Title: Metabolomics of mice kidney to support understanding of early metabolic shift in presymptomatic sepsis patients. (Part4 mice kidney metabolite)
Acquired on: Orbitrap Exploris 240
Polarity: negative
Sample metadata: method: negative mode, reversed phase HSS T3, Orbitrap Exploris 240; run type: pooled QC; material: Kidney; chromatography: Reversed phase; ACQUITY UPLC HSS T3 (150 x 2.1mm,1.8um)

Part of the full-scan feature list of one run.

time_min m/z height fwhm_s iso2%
5.87 344.051 8.7e4 3 -
5.87 467.262 8.2e4 2 -
5.87 371.230 7.9e4 3 -
5.87 414.034 7.7e4 3 -
5.87 539.232 7.5e4 3 -
5.87 293.018 7.1e4 3 -
5.87 329.984 6.9e4 3 -
5.87 157.135 6.5e4 3 -
5.87 359.024 6.2e4 3 -
5.87 342.052 6.0e4 3 -
5.87 334.023 6.0e4 3 -
5.87 369.037 6.0e4 3 -
5.88 486.179 1.6e5 2 -
5.88 522.156 1.6e5 2 -
5.89 330.052 4.4e5 3 -
5.89 320.023 4.2e5 3 -
5.89 338.149 3.9e5 3 30
5.89 416.165 3.4e5 3 -
5.89 345.128 3.2e5 3 -
5.89 322.020 1.3e5 3 -
5.89 500.284 1.1e5 3 -
5.89 331.060 1.0e5 3 -
5.89 302.161 9.4e4 3 -
5.89 288.157 9.0e4 3 -
5.89 302.172 8.6e4 3 -
5.89 387.225 8.5e4 3 -
5.89 348.177 8.2e4 3 -
5.89 321.031 7.8e4 3 -
5.89 324.133 7.5e4 3 -
5.89 299.123 6.4e4 3 -
5.90 304.130 2.2e5 3 -
5.90 356.000 1.8e5 3 72
5.90 471.207 1.6e5 3 -
5.90 393.191 1.2e5 3 -
5.90 520.289 1.2e5 3 -
5.90 724.820 9.5e4 3 -
5.90 153.900 7.2e4 19 -
5.91 279.084 1.1e5 3 -
5.91 381.155 8.4e4 3 -
5.91 238.858 7.2e4 19 -
5.91 391.198 6.8e4 3 -
5.91 677.333 6.4e4 3 -
5.91 443.176 6.2e4 3 -
5.92 215.868 2.7e5 15 -
5.92 217.866 2.0e5 14 -
5.92 127.870 1.7e5 15 -
5.92 229.874 1.6e5 19 -
5.92 137.899 1.5e5 16 -
5.92 459.171 1.2e5 4 -
5.92 211.918 1.1e5 20 -
5.92 326.830 1.0e5 20 37
5.92 219.845 1.0e5 15 -
5.92 248.887 8.1e4 19 -
5.92 205.840 8.0e4 11 -
5.92 430.181 7.6e4 3 -
5.92 318.109 7.3e4 3 -
5.92 564.279 7.3e4 3 -
5.92 167.928 6.4e4 19 -
5.92 123.902 6.0e4 15 -
5.93 128.878 1.6e5 21 -
5.93 497.237 1.3e5 3 -
5.93 358.198 8.6e4 7 -
5.93 93.035 8.3e4 3 -
5.93 762.413 6.0e4 3 -
5.95 343.130 1.3e5 3 -
5.95 345.178 1.1e5 4 -
5.95 533.346 8.9e4 3 -
5.95 711.284 8.4e4 3 -
5.95 302.136 6.9e4 3 -
5.96 354.020 2.7e5 3 -
5.96 459.319 2.0e5 3 -
5.96 356.017 1.9e5 3 -
5.96 558.236 1.5e5 3 -
5.96 253.119 1.4e5 3 -
5.96 355.028 1.3e5 3 -
5.96 311.107 1.3e5 3 -
5.96 286.177 1.3e5 3 -
5.96 329.081 1.3e5 3 -
5.96 319.052 1.2e5 3 -
5.96 357.025 9.7e4 3 -
5.96 386.204 9.4e4 3 -
5.96 297.143 7.7e4 3 -
5.96 826.935 7.7e4 3 -
5.96 343.148 6.9e4 3 -
5.96 421.209 6.3e4 5 -
5.96 328.073 6.1e4 3 -
5.97 664.347 1.1e5 2 -
5.97 248.079 1.0e5 3 -
5.97 700.364 9.5e4 3 -
5.97 294.085 9.0e4 3 -
5.98 678.277 1.3e5 3 -
5.98 332.146 1.2e5 3 -
5.98 865.383 1.2e5 3 50
5.98 707.841 1.0e5 3 -
5.99 330.204 3.8e5 3 -
5.99 187.061 2.3e5 3 -
5.99 373.123 1.8e5 3 -
5.99 241.119 1.6e5 3 -
5.99 641.345 1.5e5 3 -
5.99 358.047 1.1e5 3 -
5.99 281.112 1.0e5 3 -
5.99 313.049 8.4e4 3 -
5.99 348.018 7.0e4 3 -
6.00 868.414 2.2e5 3 -
6.00 186.077 1.3e5 3 -
6.02 130.087 1.5e5 3 -
6.02 359.107 1.5e5 3 -
6.02 267.096 1.1e5 3 -
6.02 471.207 8.5e4 3 -
6.02 338.149 7.3e4 5 -
6.02 344.031 7.3e4 3 -
6.02 345.039 6.3e4 3 -
6.02 947.506 5.9e4 3 -
6.04 300.193 3.4e5 3 -
6.04 414.186 1.7e5 3 -
6.04 227.997 1.6e5 3 -
6.04 332.125 9.6e4 3 -
6.04 651.781 7.2e4 3 -
6.05 227.140 3.2e5 15 -
6.05 371.230 3.0e5 3 -
6.05 319.984 1.1e5 3 -
6.05 254.928 1.0e5 3 49
6.05 240.136 7.0e4 3 -
6.05 762.883 6.9e4 3 -
6.05 309.955 6.5e4 3 -
6.05 330.167 6.5e4 3 -
6.05 315.167 6.4e4 3 -
6.06 319.098 2.4e5 3 -
6.06 408.077 2.2e5 3 -
6.06 264.957 1.2e5 4 -
6.06 321.985 1.2e5 3 -
6.06 274.986 1.2e5 4 -
6.06 318.167 1.1e5 3 -
6.06 373.173 1.0e5 4 -
6.06 350.172 9.0e4 4 -
6.06 332.014 9.0e4 3 -
6.06 817.434 8.3e4 3 -
6.06 199.109 8.1e4 3 -
6.06 449.252 6.5e4 2 -
6.06 601.310 6.1e4 3 -
6.06 357.961 6.0e4 2 -
6.07 584.758 3.1e5 3 -
6.07 365.096 1.8e5 3 -
6.07 407.144 1.7e5 3 -
6.07 350.020 1.5e5 3 -
6.07 339.992 1.1e5 3 -
6.07 347.089 1.0e5 3 -
6.07 448.137 9.9e4 5 -
6.07 438.073 9.7e4 3 -
6.07 430.231 9.3e4 3 -
6.07 422.192 7.0e4 3 -
6.07 428.044 7.0e4 3 -
6.07 370.121 6.6e4 3 -
6.07 375.968 6.6e4 3 -
6.07 853.527 6.1e4 3 -
6.08 517.213 7.9e4 2 -
6.08 395.170 6.9e4 5 -
6.08 439.197 5.9e4 3 -
6.09 334.144 2.2e5 3 -
6.09 171.012 1.5e5 4 -
6.09 329.031 1.5e5 3 -
6.09 212.002 1.4e5 3 -
6.09 392.108 1.2e5 3 -
6.09 359.194 1.0e5 3 -
6.09 423.037 9.8e4 3 -
6.09 473.187 9.3e4 4 -
6.09 320.129 8.9e4 3 -
6.09 344.183 6.0e4 4 -
6.10 582.289 3.2e5 3 -
6.10 302.172 3.1e5 3 -
6.10 261.007 1.8e5 3 -
6.10 318.149 9.5e4 3 -
6.10 684.332 9.4e4 3 -
6.10 602.261 8.9e4 3 -
6.10 770.417 8.5e4 3 -
6.10 316.188 7.7e4 3 -
6.10 375.171 7.6e4 3 -
6.10 202.109 7.1e4 3 -
6.10 366.167 7.1e4 4 -
6.10 487.252 6.5e4 3 -
6.11 364.049 4.1e5 3 30
6.11 628.848 3.7e5 3 -
6.11 354.020 1.9e5 3 -
6.11 355.028 1.5e5 3 -
6.11 329.081 1.4e5 5 -
6.11 558.236 1.3e5 3 -
6.11 319.052 1.2e5 6 -
6.11 343.149 1.2e5 5 -
6.11 269.067 1.1e5 3 -
6.11 366.180 1.0e5 3 -
6.11 387.189 8.7e4 3 -
6.11 393.199 8.4e4 3 -
6.11 465.097 8.2e4 3 -
6.11 357.025 8.1e4 3 -
6.11 455.068 7.8e4 3 -
6.11 505.231 6.7e4 4 -
6.12 357.250 2.1e5 3 -
6.12 674.342 1.4e5 3 -
6.12 548.207 1.2e5 3 -
6.12 204.030 1.0e5 3 -
6.12 356.017 8.7e4 3 -
6.13 406.050 2.5e5 3 -
6.13 402.149 2.1e5 5 -
6.13 396.021 1.8e5 3 -
6.13 320.162 1.5e5 3 -
6.13 491.291 1.3e5 3 -
6.13 504.231 1.2e5 3 -
6.13 329.183 1.1e5 3 -
6.13 599.316 1.0e5 3 -
6.13 315.117 9.5e4 5 -
6.13 385.992 9.3e4 2 -
6.15 274.120 2.6e5 3 -
6.15 408.177 1.9e5 3 -
6.15 233.103 1.6e5 5 -
6.15 375.120 1.5e5 3 -
6.15 394.198 1.3e5 3 -
6.15 276.981 7.0e4 3 -
6.15 287.010 6.6e4 3 -
6.15 614.352 6.0e4 3 -
6.16 300.193 4.3e5 3 -
6.16 260.104 3.9e5 3 -
6.16 875.420 3.3e5 3 -
6.16 555.279 3.2e5 3 -
6.16 116.035 3.2e5 3 -
6.16 349.013 2.9e5 3 -
6.16 348.005 2.9e5 3 -
6.16 418.256 2.8e5 3 -
6.16 350.172 1.8e5 3 -
6.16 286.177 1.6e5 3 -
6.16 271.070 1.5e5 3 -
6.16 414.185 1.5e5 3 -
6.16 464.165 1.3e5 3 -
6.16 507.096 1.2e5 3 -
6.16 774.355 1.1e5 3 -
6.16 338.984 1.1e5 3 -
6.16 472.278 1.0e5 3 -
6.16 302.086 9.9e4 5 -
6.16 245.114 9.0e4 3 -
6.16 431.288 8.4e4 5 -
6.16 600.319 8.2e4 2 -
6.16 417.000 5.9e4 3 -
6.17 145.051 2.1e5 5 -
6.17 366.214 1.8e5 3 -
6.17 642.322 1.6e5 3 -
6.17 385.257 1.6e5 3 -
6.17 378.167 1.5e5 3 -
6.17 485.225 1.5e5 3 -
6.17 300.204 1.3e5 3 -
6.17 875.862 1.2e5 3 -
6.17 832.347 1.1e5 3 -
6.17 532.163 1.0e5 2 -
6.17 394.162 9.8e4 3 -
6.17 372.214 8.9e4 3 -
6.17 297.143 8.6e4 5 -
6.17 518.320 8.6e4 3 -
6.17 370.084 8.1e4 2 -
6.17 398.187 6.8e4 3 -
6.17 407.206 6.1e4 3 -
6.17 187.061 5.9e4 4 -
6.18 248.060 2.2e5 3 -
6.18 552.782 2.1e5 3 -
6.18 318.167 1.9e5 3 -
6.18 346.209 1.5e5 3 -
6.18 324.133 1.2e5 3 -
6.18 403.183 1.0e5 3 -
6.18 575.305 9.5e4 3 -
6.18 432.160 8.8e4 3 -
6.18 669.336 6.8e4 3 -
6.19 587.230 2.3e5 3 -
6.19 859.406 1.8e5 3 -
6.19 536.233 1.8e5 3 -
6.19 511.210 1.4e5 3 -
6.19 142.051 1.1e5 3 -
6.19 441.211 9.4e4 3 -
6.19 148.044 8.3e4 3 -
6.19 380.146 7.3e4 3 -
6.19 554.284 7.1e4 3 -
6.19 354.144 6.7e4 3 -
6.19 302.136 6.1e4 3 -
6.20 380.031 3.9e5 3 -
6.20 364.036 3.7e5 3 -
6.20 354.007 2.9e5 3 -
6.20 117.056 2.4e5 3 -
6.20 370.002 2.4e5 3 -
6.20 501.236 2.3e5 2 -
6.20 359.194 1.3e5 3 -
6.20 333.107 1.2e5 3 -
6.20 325.005 1.2e5 3 -
6.20 355.015 1.2e5 3 -
6.20 335.034 1.0e5 3 -
6.20 466.208 9.8e4 3 -
6.20 359.973 8.9e4 3 -
6.20 303.096 8.4e4 3 -
6.20 360.981 8.4e4 3 -
6.20 551.244 7.7e4 3 -
6.20 544.224 7.6e4 3 -
6.20 173.082 7.3e4 4 -
6.20 473.231 7.2e4 3 -
6.20 371.999 7.0e4 3 -
6.21 272.162 3.1e5 3 -
6.21 416.165 1.8e5 5 -
6.21 259.130 1.8e5 3 -
6.21 274.986 1.8e5 3 -
6.21 514.213 1.6e5 3 -
6.21 338.149 1.6e5 5 -
6.21 189.077 1.6e5 3 -
6.21 254.928 1.5e5 3 -
6.21 436.197 1.5e5 3 -
6.21 319.984 1.3e5 4 -
6.21 432.235 1.3e5 3 -
6.21 399.189 1.3e5 3 -
6.21 389.984 1.0e5 3 -
6.21 371.230 9.9e4 3 -
6.21 733.387 9.7e4 3 -
6.21 389.223 8.3e4 3 -
6.21 356.005 8.1e4 3 -
6.21 197.043 7.9e4 3 -
6.21 214.033 7.8e4 3 -
6.21 256.926 7.6e4 3 -
6.21 463.216 7.0e4 4 -
6.21 269.984 6.3e4 3 -
6.21 420.917 5.9e4 3 -
6.22 691.817 4.5e5 3 -
6.22 158.082 3.8e5 3 -
6.22 582.363 2.2e5 2 -
6.22 470.226 2.1e5 3 -
6.22 392.183 2.0e5 3 -
6.22 388.173 1.6e5 2 -
6.22 517.288 1.4e5 3 -
6.22 429.160 1.2e5 3 -
6.22 360.177 1.1e5 4 -
6.22 351.143 1.1e5 2 -
6.22 770.851 1.0e5 3 -
6.22 445.230 7.9e4 2 -
6.22 99.045 7.8e4 3 -
6.22 386.154 6.9e4 3 -
6.22 400.220 6.7e4 3 -
6.22 309.955 6.2e4 3 -
6.23 423.202 3.5e5 3 24
6.23 308.099 1.9e5 3 -
6.23 450.221 1.7e5 3 -
6.23 387.225 1.2e5 3 -
6.23 551.197 9.6e4 3 -
6.23 656.298 9.1e4 3 -
6.23 712.437 7.2e4 5 -
6.23 446.208 6.5e4 3 -
6.23 500.198 6.1e4 5 -
6.25 400.134 4.0e5 3 -
6.25 322.118 3.5e5 3 -
6.25 302.172 2.5e5 3 -
6.25 242.049 1.7e5 3 -
6.25 402.150 1.5e5 3 -
6.25 288.157 1.5e5 3 -
6.25 254.115 1.4e5 3 -
6.25 324.114 1.1e5 2 -
6.25 349.136 1.1e5 3 -
6.25 373.209 9.5e4 4 -
6.25 217.866 9.1e4 7 -
6.25 450.149 8.3e4 3 -
6.25 127.870 8.0e4 9 -
6.26 406.050 2.7e5 3 -
6.26 330.167 2.2e5 5 -
6.26 396.021 1.7e5 3 -
6.26 600.300 1.5e5 3 -
6.26 444.196 1.4e5 3 -
6.26 312.193 1.3e5 3 -
6.26 366.180 1.3e5 3 -
6.26 375.121 1.3e5 3 -
6.26 460.191 1.2e5 2 -
6.26 382.175 1.2e5 2 -
6.26 436.134 1.1e5 3 -
6.26 315.096 9.0e4 3 -
6.26 387.189 8.1e4 3 -
6.26 389.147 7.4e4 3 -
6.26 385.993 6.8e4 3 -
6.26 398.018 6.4e4 3 -
6.26 446.176 6.3e4 3 -
6.27 389.204 2.0e5 3 -
6.27 452.200 1.9e5 3 -
6.27 488.273 1.5e5 3 -
6.27 332.183 1.1e5 3 -
6.27 605.258 1.0e5 4 -
6.27 308.138 7.7e4 3 -
6.27 273.008 7.0e4 3 -
6.27 364.152 6.8e4 4 -
6.27 407.107 6.5e4 3 -
6.28 759.890 2.1e5 3 -
6.28 215.868 1.6e5 7 -
6.28 125.873 1.6e5 7 -
6.28 429.236 1.5e5 3 -
6.29 261.088 4.0e5 3 -
6.29 245.012 3.4e5 3 -
6.29 145.051 2.7e5 3 -
6.29 471.207 1.7e5 3 -
6.29 827.400 1.7e5 3 -
6.29 393.191 1.4e5 3 -
6.29 599.227 1.4e5 3 -
6.29 500.309 1.2e5 3 -
6.29 727.369 8.6e4 3 -
6.29 753.474 8.5e4 3 -
